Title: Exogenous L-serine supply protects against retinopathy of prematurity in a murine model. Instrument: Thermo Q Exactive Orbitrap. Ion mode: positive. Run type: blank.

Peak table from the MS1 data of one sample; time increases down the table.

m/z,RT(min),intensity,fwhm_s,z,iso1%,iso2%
484.1157,12.58,8.1e3,11,-,-,-
132.0654,12.58,8.0e3,75,-,-,-
458.8996,12.58,6.6e3,18,-,-,-
252.9965,12.58,6.6e3,26,-,-,-
72.0450,12.58,6.5e3,11,-,-,-
158.9503,12.58,6.5e3,25,-,-,-
278.9090,12.60,5.1e4,26,-,-,-
278.9745,12.60,4.6e4,52,-,-,-
176.1026,12.60,2.1e4,18,-,-,-
177.9606,12.60,1.9e4,49,-,-,-
396.8602,12.60,1.6e4,16,-,-,-
394.8710,12.60,1.3e4,30,-,-,-
275.9338,12.60,1.2e4,29,-,-,-
400.8968,12.60,1.1e4,38,-,-,-
418.8417,12.60,1.0e4,22,-,-,-
357.9565,12.60,9.4e3,34,-,-,-
358.8750,12.60,9.0e3,19,-,-,-
117.0759,12.60,8.9e3,30,-,-,-
398.9332,12.60,7.0e3,29,-,-,-
374.8967,12.60,6.6e3,16,-,-,-
111.0806,12.60,6.2e3,61,-,-,-
138.0911,12.60,6.1e3,31,-,-,-
280.9634,12.63,4.5e4,22,-,-,-
336.8932,12.63,1.6e4,21,-,-,-
380.9227,12.63,1.6e4,31,-,-,-
338.8757,12.63,1.1e4,25,-,-,-
362.9118,12.63,1.0e4,22,-,-,-
256.9347,12.63,9.6e3,33,-,-,-
373.9106,12.63,8.5e3,22,-,-,-
279.9739,12.63,6.0e3,38,-,-,-
89.0350,12.65,6.1e3,96,-,-,-
142.0861,12.67,5.9e3,8,-,-,-
145.0142,12.69,2.5e4,14,-,-,-
88.0398,12.69,2.3e4,12,-,-,-
156.1120,12.69,8.3e3,22,-,-,-
86.0646,12.72,1.3e4,10,-,-,-
163.0611,12.72,8.6e3,14,-,-,-
240.9242,12.72,6.6e3,26,-,-,-
277.9196,12.72,6.3e3,30,-,-,-
278.1240,12.74,2.8e4,12,-,-,-
92.0468,12.74,1.4e4,12,-,-,-
262.9062,12.74,1.4e4,36,-,-,-
140.0105,12.74,8.0e3,78,-,-,-
168.0288,12.74,7.4e3,66,-,-,-
235.1685,12.74,6.2e3,18,-,-,-
316.2838,12.74,5.9e3,23,-,-,-
79.0436,12.76,3.3e4,10,-,-,-
255.9377,12.76,1.2e4,55,-,-,-
364.0642,12.76,1.1e4,12,-,-,-
102.0715,12.76,1.1e4,28,-,-,-
100.0559,12.76,8.4e3,26,-,-,-
161.0957,12.76,5.7e3,43,-,-,-
439.1413,12.79,8.7e3,25,-,-,-
200.0079,12.79,6.1e3,8,-,-,-
145.0969,12.79,6.0e3,5,-,-,-
74.0719,12.83,2.2e4,151,-,-,-
178.9579,12.83,1.5e4,49,-,-,-
118.0612,12.83,1.2e4,7,-,-,-
204.0138,12.83,6.4e3,46,-,-,-
458.8998,12.83,5.7e3,10,-,-,-
261.0363,12.85,1.0e4,27,-,-,-
172.1691,12.85,6.2e3,15,-,-,-
219.8986,12.85,5.6e3,56,-,-,-
138.0548,12.88,9.3e3,46,-,-,-
116.0108,12.88,8.5e3,16,-,-,-
230.1393,12.88,6.2e3,23,-,-,-
248.9640,12.88,6.0e3,15,-,-,-
202.9948,12.88,5.9e3,35,-,-,-
133.0276,12.90,5.2e4,13,-,-,-
248.0210,12.90,4.4e4,13,-,-,-
252.9764,12.90,2.0e4,15,-,-,-
363.0148,12.90,1.3e4,12,-,-,-
367.9703,12.90,1.0e4,12,-,-,-
300.8814,12.90,7.2e3,12,-,-,-
279.2312,12.90,6.0e3,39,-,-,-
113.0347,12.90,5.8e3,16,-,-,-
338.9411,12.92,1.7e4,17,-,-,-
292.9413,12.92,1.7e4,13,-,-,-
269.0234,12.92,1.3e4,16,-,-,-
285.0003,12.92,9.7e3,13,-,-,-
366.9087,12.92,9.2e3,12,-,-,-
261.9636,12.92,7.9e3,13,-,-,-
204.0862,12.92,7.0e3,43,-,-,-
276.1071,12.92,6.9e3,95,-,-,-
280.9542,12.92,6.9e3,8,-,-,-
183.1011,12.92,5.8e3,42,-,-,-
156.1493,12.92,5.8e3,16,-,-,-
236.9276,12.94,4.5e4,28,-,-,-
137.9830,12.94,3.8e4,16,-,-,-
249.0447,12.94,2.1e4,16,-,-,-
193.9876,12.94,2.0e4,19,-,-,-
146.9485,12.94,1.0e4,26,-,-,-
217.9875,12.94,7.5e3,46,-,-,-
84.4257,12.94,6.9e3,37,-,-,-
164.1278,12.94,6.8e3,70,-,-,-
124.1121,12.94,6.4e3,26,-,-,-
187.1437,12.94,5.9e3,24,-,-,-
177.1270,12.94,5.6e3,19,-,-,-
183.9647,12.97,8.9e3,17,-,-,-
78.9848,12.97,7.8e3,135,-,-,-
244.0230,12.97,6.9e3,12,-,-,-
218.0239,12.97,6.0e3,15,-,-,-
237.9272,12.97,5.8e3,12,-,-,-
427.8691,12.97,5.8e3,12,-,-,-
262.8872,12.99,3.4e4,19,-,-,-
278.8611,12.99,2.1e4,16,-,-,-
257.9317,12.99,1.1e4,15,-,-,-
139.9877,12.99,8.0e3,20,-,-,-
111.0807,12.99,6.9e3,35,-,-,-
163.0750,12.99,6.5e3,60,-,-,-
106.0528,12.99,6.1e3,60,-,-,-
165.0594,12.99,5.9e3,45,-,-,-
178.9652,12.99,5.8e3,35,-,-,-
267.0343,13.01,1.8e4,71,-,-,-
260.0006,13.01,1.2e4,22,-,-,-
314.9047,13.01,1.1e4,20,-,-,-
303.0108,13.01,8.6e3,62,-,-,-
153.9568,13.01,7.5e3,12,-,-,-
236.9846,13.01,6.2e3,15,-,-,-
200.1833,13.01,6.1e3,31,-,-,-
142.0498,13.01,6.0e3,56,-,-,-
340.0801,13.01,5.9e3,9,-,-,-
374.9406,13.01,5.7e3,9,-,-,-
158.9122,13.03,2.2e4,20,-,-,-
220.9153,13.03,1.6e4,17,-,-,-
356.9515,13.03,1.2e4,53,-,-,-
332.9152,13.03,1.1e4,59,-,-,-
297.8968,13.03,9.8e3,11,-,-,-
202.9967,13.03,8.7e3,9,-,-,-
349.8916,13.03,6.9e3,16,-,-,-
362.9773,13.03,6.8e3,11,-,-,-
167.0367,13.03,5.7e3,9,-,-,-
218.9742,13.05,2.0e4,20,-,-,-
300.9564,13.05,1.6e4,56,-,-,-
382.8362,13.05,7.1e3,12,-,-,-
195.0872,13.05,6.5e3,63,-,-,-
250.0856,13.05,6.5e3,56,-,-,-
358.0546,13.05,6.4e3,8,-,-,-
284.3304,13.05,6.4e3,32,-,-,-
273.0602,13.05,5.6e3,16,-,-,-
316.9509,13.08,6.5e3,20,-,-,-
318.8919,13.10,1.5e4,19,-,-,-
292.1203,13.10,7.8e3,144,-,-,-
164.9202,13.12,2.1e4,19,-,-,-
128.0818,13.12,1.2e4,22,-,-,-
204.0138,13.12,7.7e3,128,-,-,-
112.0759,13.12,6.4e3,85,-,-,-
532.4384,13.12,5.6e3,24,-,-,-
299.9693,13.14,1.3e4,15,-,-,-
152.1067,13.14,5.6e3,31,-,-,-
113.0711,13.17,4.4e4,11,-,-,-
321.9511,13.17,1.9e4,15,-,-,-
283.9569,13.17,1.4e4,15,-,-,-
343.0114,13.17,1.2e4,11,-,-,-
297.9804,13.17,1.2e4,15,-,-,-
115.0867,13.17,1.1e4,16,-,-,-
198.0843,13.17,9.0e3,7,-,-,-
305.0265,13.17,8.5e3,11,-,-,-
381.9177,13.17,8.0e3,12,-,-,-
308.0903,13.17,8.0e3,31,-,-,-
179.9817,13.17,7.9e3,18,-,-,-
364.9934,13.17,6.7e3,8,-,-,-
322.0166,13.17,6.6e3,12,-,-,-
208.1268,13.17,6.0e3,28,-,-,-
277.9197,13.17,5.9e3,28,-,-,-
244.0394,13.19,2.5e4,15,-,-,-
145.0143,13.19,2.4e4,18,-,-,-
69.0341,13.19,1.1e4,46,-,-,-
167.0903,13.19,9.2e3,7,-,-,-
185.1137,13.19,8.7e3,10,-,-,-
84.4265,13.19,6.8e3,23,-,-,-
343.9331,13.19,6.1e3,12,-,-,-
266.0212,13.19,6.0e3,16,-,-,-
87.0446,13.21,3.1e4,11,-,-,-
195.9677,13.21,8.1e3,106,-,-,-
133.0970,13.21,7.1e3,18,-,-,-
304.2474,13.21,6.1e3,11,-,-,-
145.0970,13.21,6.0e3,26,-,-,-
241.9849,13.24,3.5e4,20,-,-,-
120.9662,13.24,2.2e4,19,-,-,-
185.9898,13.24,2.1e4,15,-,-,-
345.9876,13.24,6.2e3,11,-,-,-
175.1073,13.24,5.9e3,18,-,-,-
220.9992,13.26,7.3e3,12,-,-,-
177.9572,13.26,7.2e3,96,-,-,-
153.0907,13.26,6.8e3,27,-,-,-
144.9511,13.28,1.9e4,14,-,-,-
146.9486,13.28,7.9e3,11,-,-,-
212.1640,13.28,6.2e3,12,-,-,-
88.4351,13.28,6.0e3,42,-,-,-
221.7373,13.30,5.9e3,49,-,-,-
262.8967,13.33,5.8e3,22,-,-,-
111.1170,13.33,5.8e3,26,-,-,-
180.8940,13.35,6.1e3,42,-,-,-
318.9669,13.37,1.6e4,66,-,-,-
427.0946,13.40,4.7e4,12,1,11,-
300.8909,13.40,1.9e4,68,-,-,-
365.1046,13.40,1.6e4,215,-,-,-
99.0808,13.40,6.9e3,94,-,-,-
439.1414,13.42,1.6e4,65,-,-,-
